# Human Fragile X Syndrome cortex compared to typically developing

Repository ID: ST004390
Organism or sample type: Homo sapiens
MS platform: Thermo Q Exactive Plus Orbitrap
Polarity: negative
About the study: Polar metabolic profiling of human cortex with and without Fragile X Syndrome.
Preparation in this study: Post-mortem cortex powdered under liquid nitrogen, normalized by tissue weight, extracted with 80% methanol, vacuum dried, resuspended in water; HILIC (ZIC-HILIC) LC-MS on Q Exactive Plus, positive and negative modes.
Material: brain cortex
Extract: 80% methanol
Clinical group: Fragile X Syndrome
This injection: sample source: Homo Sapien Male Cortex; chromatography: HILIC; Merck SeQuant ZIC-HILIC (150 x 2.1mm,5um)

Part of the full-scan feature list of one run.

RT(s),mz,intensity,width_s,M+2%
107,452.279,1.3e5,23,-
107,498.290,5.3e4,17,-
107,255.124,4.3e4,7,-
107,377.234,3.9e4,14,-
107,315.197,3.4e4,16,-
107,274.112,3.4e4,10,-
107,349.202,3.1e4,22,-
109,253.145,1.7e5,10,-
109,211.133,1.7e5,13,-
109,209.154,1.3e5,10,-
109,271.061,1.2e5,10,-
109,169.122,7.7e4,13,-
109,188.111,6.6e4,9,-
109,167.107,5.2e4,9,-
109,595.983,4.2e4,9,-
109,215.165,4.0e4,13,-
109,226.181,4.0e4,4,-
109,227.165,3.6e4,20,-
109,329.191,1.2e5,10,-
109,386.212,4.2e4,13,-
109,554.310,3.1e4,23,-
110,586.638,9.4e4,10,-
110,81.338,9.1e4,4,-
110,187.133,8.1e4,15,-
110,367.213,7.8e4,19,-
110,236.078,6.7e4,7,-
110,116.927,5.3e4,16,-
110,225.089,5.2e4,18,-
110,248.973,4.4e4,3,-
110,967.533,4.1e4,6,-
110,596.652,3.4e4,10,-
110,407.207,3.2e4,22,-
110,241.084,3.0e4,4,-
110,494.325,3.1e4,26,-
111,165.040,2.7e5,17,-
111,741.041,1.9e5,7,-
111,249.113,1.2e5,9,-
111,81.301,1.2e5,6,-
111,213.149,8.2e4,16,-
111,731.025,7.0e4,6,-
